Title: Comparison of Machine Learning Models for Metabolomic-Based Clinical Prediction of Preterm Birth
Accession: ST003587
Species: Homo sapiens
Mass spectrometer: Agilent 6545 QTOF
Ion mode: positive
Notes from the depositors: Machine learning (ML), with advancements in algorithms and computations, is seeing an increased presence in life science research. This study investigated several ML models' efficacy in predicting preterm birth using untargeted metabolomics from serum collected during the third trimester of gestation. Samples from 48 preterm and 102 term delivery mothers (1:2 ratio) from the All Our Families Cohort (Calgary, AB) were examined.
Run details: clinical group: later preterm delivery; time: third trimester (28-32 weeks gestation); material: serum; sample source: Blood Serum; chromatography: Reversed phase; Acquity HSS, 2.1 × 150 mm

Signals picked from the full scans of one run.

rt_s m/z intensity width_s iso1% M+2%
314 173.080 7.0e2 4 - -
315 312.142 1.5e3 4 - -
315 208.130 1.1e3 6 - -
315 217.106 2.4e3 4 15 -
315 318.195 7.6e2 9 - -
315 455.187 7.3e2 2 - -
315 255.120 4.0e3 7 13 -
315 728.748 1.8e3 4 - -
315 742.749 6.9e2 4 67 -
316 243.119 1.9e3 5 - -
316 231.146 1.4e3 9 - -
316 491.489 1.1e3 4 74 -
316 725.742 9.9e2 4 59 -
316 148.543 6.5e2 3 - -
316 589.309 5.6e2 6 65 -
316 731.757 1.7e3 4 64 -
316 130.122 1.1e3 4 - -
316 329.120 1.1e3 3 - -
316 739.739 9.5e2 4 40 -
316 736.732 8.7e2 4 76 -
316 283.114 3.1e3 4 15 -
316 729.249 1.3e3 4 - -
317 750.729 5.5e2 5 - -
317 740.240 8.4e2 4 - -
317 383.202 1.3e3 5 - -
318 321.130 3.7e3 7 17 -
318 353.119 1.8e3 3 - -
318 389.179 1.6e3 6 18 -
318 315.142 6.2e2 7 - -
318 227.089 2.5e3 4 - -
318 223.072 2.3e3 7 25 -
318 277.104 5.9e2 21 - -
318 611.323 5.8e2 5 56 -
318 337.124 5.7e2 6 - -
320 327.140 3.1e3 4 14 -
320 287.125 6.1e2 4 - -
320 450.240 7.5e2 4 - -
320 238.141 6.1e2 4 - -
321 449.234 1.3e3 8 - -
321 186.148 1.2e3 5 - -
321 231.023 1.1e3 3 - -
321 223.093 3.7e3 7 13 -
321 189.096 6.0e2 11 - -
322 200.127 6.7e2 2 - -
322 227.125 3.6e3 6 14 -
322 171.049 1.2e3 4 - -
323 265.103 1.2e3 7 - -
324 218.211 3.2e3 3 14 -
324 215.065 1.5e3 11 - -
324 153.090 8.7e2 11 - -
324 359.202 6.5e2 7 - -
325 219.098 4.2e3 3 14 -
325 197.117 1.1e3 4 - -
325 331.171 1.0e3 11 - -
325 305.135 9.3e2 6 - -
325 631.242 1.1e3 4 40 -
325 308.146 1.0e3 4 - -
325 657.697 6.0e2 4 - -
326 237.109 1.7e3 7 - -
326 127.538 7.5e2 3 - -
326 641.731 7.3e2 3 52 -
326 438.800 6.0e2 3 67 -
326 649.713 6.0e2 4 65 -
326 638.723 4.0e3 4 66 -
326 619.750 3.5e3 4 63 -
326 523.307 3.2e3 6 19 -
326 197.078 2.8e3 4 13 -
326 219.060 1.1e3 4 - -
326 630.740 1.7e3 4 26 -
327 209.114 3.9e3 4 12 -
327 163.133 2.6e3 4 - -
327 221.077 8.6e2 6 - -
327 101.043 6.3e2 4 - -
327 248.211 6.0e2 4 - -
327 145.016 5.8e2 3 - -
327 355.135 2.4e3 5 16 -
327 247.088 9.4e2 4 - -
327 209.048 8.8e2 13 - -
328 493.260 9.4e2 8 - -
328 279.119 2.3e3 8 - -
328 223.169 1.7e3 4 20 -
328 313.125 9.6e2 5 - -
328 342.262 7.4e2 4 - -
329 359.008 1.1e3 3 - -
329 481.398 8.3e2 4 31 -
329 336.140 6.8e2 5 - -
329 194.087 1.3e3 12 - -
330 191.067 3.9e3 4 10 -
330 123.080 1.3e3 4 - -
330 95.085 5.7e2 5 - -
330 183.062 5.6e2 4 - -
330 235.093 1.1e3 4 - -
330 156.061 6.3e2 3 - -
330 213.048 6.2e2 4 - -
330 327.140 8.8e2 4 - -
330 291.179 8.0e2 3 - -
330 335.143 6.9e2 3 - -
330 259.118 5.6e2 3 - -
331 125.541 1.6e3 4 - -
331 268.085 1.3e3 4 - -
331 165.067 1.2e3 3 - -
331 309.166 1.2e3 9 - -
331 415.162 1.1e3 3 - -
331 125.096 1.0e3 4 - -
331 135.048 7.4e2 4 - -
331 287.146 7.1e2 8 - -
331 283.048 6.2e2 4 - -
331 309.130 3.2e3 4 14 -
331 139.006 2.4e3 3 - -
331 208.085 1.9e3 3 22 -
331 171.102 1.8e3 3 - -
331 180.033 1.7e3 3 - -
331 284.056 6.6e2 4 - -
331 421.179 6.0e2 3 - -
331 568.336 5.5e2 6 - -
332 271.151 3.4e3 12 15 -
332 223.130 1.9e3 10 - -
332 567.333 1.9e3 7 - -
332 215.127 2.4e3 4 13 -
332 156.560 1.7e3 3 - -
332 277.101 1.3e3 4 - -
332 233.137 1.2e3 4 - -
332 136.046 8.2e2 3 - -
333 537.286 7.5e2 6 - -
334 154.122 4.1e3 4 8 -
334 375.197 1.3e3 11 - -
334 101.059 1.0e3 7 - -
334 403.228 5.9e2 10 - -
335 305.098 9.5e2 4 - -
335 160.991 2.5e3 3 - -
335 283.151 1.4e3 12 - -
335 235.153 8.0e2 7 - -
335 202.017 1.5e3 4 - -
335 197.115 1.2e3 5 - -
335 208.034 9.6e2 3 - -
336 329.155 2.0e3 12 18 -
336 287.174 9.7e2 5 - -
336 231.170 8.3e2 5 - -
337 345.187 1.3e3 10 - -
337 331.150 1.2e3 3 - -
337 611.359 1.0e3 7 29 -
337 249.109 3.0e3 11 15 -
337 285.166 1.5e3 3 - -
337 155.106 6.9e2 6 - -
337 388.231 1.9e3 4 27 -
337 281.098 1.8e3 5 - -
337 450.273 1.5e3 8 20 -
337 126.548 6.4e2 8 - -
338 271.114 2.3e3 5 15 -
338 217.080 1.6e3 5 - -
338 205.083 1.6e3 10 - -
338 173.117 3.8e3 3 9 -
338 221.078 2.6e3 4 11 -
338 131.001 1.9e3 4 - -
338 337.124 1.5e3 5 - -
338 319.150 1.2e3 4 - -
338 237.145 1.2e3 5 - -
338 109.101 9.4e2 5 - -
338 213.110 2.2e3 6 - -
338 275.079 2.0e3 3 - -
338 135.554 1.9e3 3 - -
338 238.141 1.5e3 4 - -
338 210.102 1.1e3 2 - -
338 99.080 9.6e2 3 - -
338 292.069 9.4e2 3 - -
338 172.028 7.8e2 4 - -
338 191.128 6.7e2 3 - -
339 265.140 1.8e3 5 - -
339 307.150 1.4e3 6 - -
339 208.130 1.8e3 8 - -
339 186.221 1.3e3 4 - -
339 303.119 1.2e3 4 - -
339 184.073 5.9e2 4 - -
340 167.118 2.1e3 4 - -
340 162.091 6.8e2 3 - -
340 419.223 1.5e3 9 - -
340 234.112 5.7e2 5 - -
340 339.140 5.6e2 9 - -
341 235.130 1.1e3 3 - -
341 191.032 5.8e2 3 - -
341 128.107 1.5e3 4 - -
341 177.088 1.1e3 6 - -
342 198.149 2.1e3 4 - -
342 494.300 1.3e3 8 22 -
342 339.186 6.4e2 8 - -
342 655.385 6.2e2 7 - -
343 287.174 1.0e3 6 - -
343 207.159 2.5e3 3 15 26
343 423.197 7.1e2 3 - -
343 224.186 6.1e2 4 - -
344 199.094 7.5e2 14 - -
344 139.111 6.0e2 4 - -
344 261.109 5.7e2 4 - -
344 312.216 3.0e3 3 19 -
344 267.156 7.2e2 5 - -
345 192.065 8.1e2 3 - -
346 253.140 1.7e3 5 20 -
346 463.250 1.3e3 8 27 -
346 224.126 8.1e2 4 - -
346 355.125 1.9e3 4 22 -
346 311.109 8.9e2 6 - -
346 361.201 7.9e2 7 - -
346 245.174 6.4e2 3 - -
347 397.145 1.5e3 5 - -
347 299.144 1.3e3 6 - -
347 369.150 1.1e3 4 24 -
347 301.118 1.0e3 3 - -
347 241.141 7.1e2 16 - -
347 183.078 4.0e3 3 - -
347 210.112 2.2e3 3 - -
347 98.984 2.0e3 3 - -
347 246.094 9.5e2 4 - -
348 301.161 1.7e3 11 - -
348 310.200 9.0e2 5 - -
348 227.125 7.5e2 9 - -
348 174.091 5.9e2 8 - -
348 343.135 3.6e3 3 12 -
348 251.089 1.3e3 12 - -
349 309.130 1.7e3 5 - -
349 257.099 1.4e3 19 - -
349 327.176 8.6e2 5 - -
349 238.141 2.3e3 3 - -
349 200.127 2.2e3 4 - -
349 123.080 5.8e2 22 - -
350 287.145 1.8e3 10 - -
350 240.092 1.3e3 12 - -
350 206.114 7.9e2 4 - -
350 269.098 1.9e3 5 14 -
350 359.007 8.2e2 4 - -
351 311.145 4.2e3 3 - -
351 172.028 4.0e3 4 7 -
351 71.085 2.4e3 4 - -
351 191.128 1.3e3 3 - -
351 247.086 1.0e3 3 - -
351 290.043 9.1e2 4 - -
351 202.112 8.0e2 3 - -
351 343.066 7.7e2 4 - -
351 377.046 6.5e2 5 - -
351 465.199 4.3e3 2 23 -
351 292.069 4.1e3 4 8 -
351 205.083 3.9e3 4 15 -
351 235.092 2.1e3 6 - -
351 482.189 2.0e3 3 19 -
351 136.056 1.4e3 4 - -
351 281.097 1.3e3 4 - -
351 155.038 1.1e3 4 - -
351 434.157 1.0e3 2 - -
351 112.990 9.3e2 5 - -
351 229.076 7.2e2 4 - -
351 86.517 7.1e2 5 - -
351 212.097 7.1e2 3 - -
351 405.206 6.7e2 2 - -
351 342.262 6.5e2 3 - -
351 188.000 2.0e3 4 - -
351 218.087 6.1e2 3 - -
352 219.098 3.8e3 4 11 -
352 156.067 6.9e2 5 - -
352 313.125 6.3e2 5 - -
352 156.050 6.0e2 4 - -
352 237.109 1.6e3 7 - -
352 161.064 1.3e3 4 - -
352 194.088 9.4e2 3 - -
352 360.056 5.5e2 4 - -
352 203.066 1.8e3 3 - -
353 581.348 3.2e3 7 26 -
353 375.234 3.2e3 8 - -
353 507.275 1.1e3 9 - -
353 141.091 7.1e2 4 - -
353 241.104 1.2e3 8 - -
353 329.192 1.1e3 6 - -
353 245.114 7.1e2 5 - -
354 119.541 7.8e2 4 - -
354 376.237 6.7e2 8 - -
354 259.151 2.1e3 3 - -
354 265.104 1.1e3 5 - -
355 388.231 6.7e2 3 - -
355 105.052 5.6e2 2 - -
355 279.156 8.7e2 15 - -
355 305.135 7.6e2 3 - -
356 355.125 2.1e3 3 18 -
356 222.146 6.4e2 4 - -
356 625.375 1.9e3 7 28 -
356 551.302 9.1e2 8 - -
356 301.118 7.5e2 4 - -
357 179.104 3.6e3 4 11 -
357 149.060 3.2e3 3 - -
357 211.095 1.4e3 8 - -
357 105.033 1.2e3 3 - -
358 152.016 1.0e3 4 - -
358 177.091 5.8e2 5 - -
359 289.140 1.3e3 4 - -
359 327.176 1.0e3 4 - -
359 139.111 1.4e3 4 - -
359 157.122 9.3e2 3 - -
359 195.099 3.2e3 4 13 -
359 109.101 5.9e2 4 - -
359 326.193 5.6e2 4 - -
360 243.156 1.5e3 6 - -
360 217.081 8.0e2 8 - -
360 333.143 4.2e3 3 20 -
360 271.150 2.3e3 7 16 -
360 144.138 9.2e2 4 - -
360 209.078 7.9e2 5 - -
360 348.140 7.0e2 4 - -
360 595.328 6.4e2 9 - -
360 346.195 1.1e3 8 37 -
360 262.140 7.9e2 3 - -
360 155.106 5.9e2 4 - -
361 318.130 7.0e2 4 - -
361 669.401 9.3e2 7 35 -
362 295.150 1.9e3 5 13 -
362 257.135 6.8e2 9 - -
362 283.114 1.9e3 4 - -
363 341.156 1.3e3 6 - -
363 149.023 1.0e3 4 - -
364 295.189 4.3e3 3 20 -
364 181.121 1.5e3 4 - -
364 261.108 1.3e3 5 - -
364 224.126 5.5e2 7 - -
365 235.130 2.5e3 6 - -
365 167.106 9.2e2 3 - -
365 389.213 5.5e2 13 - -
366 247.153 2.0e3 5 - -
366 223.094 1.9e3 4 - -
366 111.080 1.4e3 4 - -
366 313.161 1.3e3 4 - -
366 285.100 1.0e3 4 - -
366 291.117 2.9e3 4 14 -
366 163.567 2.3e3 5 16 -
366 143.054 1.9e3 3 - -
366 368.208 1.2e3 8 - -
366 317.192 1.3e3 3 20 -
366 327.140 1.2e3 4 - -
367 315.155 1.7e3 5 - -
367 287.147 1.1e3 6 - -
367 294.131 5.5e2 4 - -
367 213.575 1.2e3 4 - -
367 390.221 1.1e3 8 39 -
367 172.133 1.8e3 3 - -
368 239.088 4.2e3 4 10 -
368 193.062 1.8e3 5 23 -
368 329.158 1.1e3 5 - -
368 364.195 6.3e2 5 - -
368 271.147 1.8e3 5 - -
368 231.060 6.7e2 4 - -
369 255.120 2.3e3 4 - -
369 253.140 1.2e3 8 23 -
369 192.099 1.1e3 3 - -
369 287.182 1.2e3 7 - -
369 164.107 8.7e2 4 - -
370 315.176 1.2e3 4 - -
370 263.124 9.3e2 9 - -
370 247.092 6.8e2 4 - -
370 141.554 1.4e3 4 - -
370 185.116 1.3e3 4 - -
370 433.239 6.7e2 12 - -
371 285.094 3.4e3 3 10 -
371 293.135 2.0e3 4 - -
371 208.094 1.4e3 4 - -
371 412.234 8.8e2 7 38 -
372 347.159 7.1e2 4 - -
372 171.101 7.1e2 6 - -
372 254.971 6.2e2 3 - -
372 134.546 1.2e3 4 - -
372 227.059 9.8e2 3 - -
372 125.096 7.9e2 5 - -
373 211.094 3.2e3 4 14 -
373 233.076 1.6e3 4 - -
373 325.161 5.7e2 22 - -
373 147.080 5.5e2 7 - -
373 318.130 8.6e2 3 - -
373 477.265 8.5e2 9 - -
374 434.247 8.6e2 6 37 -
374 361.218 8.2e2 3 - -
375 302.231 1.2e3 4 - -
375 595.364 3.9e3 8 30 -
375 241.140 6.3e2 9 - -
376 305.134 1.1e3 6 - -
376 237.109 3.0e3 4 14 -
377 521.291 8.9e2 8 - -
377 341.192 6.8e2 4 - -
377 205.131 5.7e2 3 - -
377 180.048 2.3e3 4 - -
377 337.124 2.1e3 4 19 -
378 144.138 3.5e3 3 10 -
378 205.083 2.3e3 4 - -
378 264.156 1.1e3 4 - -
378 355.171 6.8e2 4 - -
379 267.120 3.6e3 4 13 -
379 639.391 3.3e3 8 24 -
379 239.125 1.2e3 5 - -
379 105.033 9.6e2 4 - -
379 233.114 1.3e3 16 - -
379 241.104 8.7e2 5 - -
379 227.126 6.3e2 15 - -
380 242.174 1.4e3 3 - -
380 285.166 9.0e2 4 - -
380 223.094 1.7e3 4 - -
380 303.083 1.0e3 3 - -
380 323.145 8.5e2 17 - -
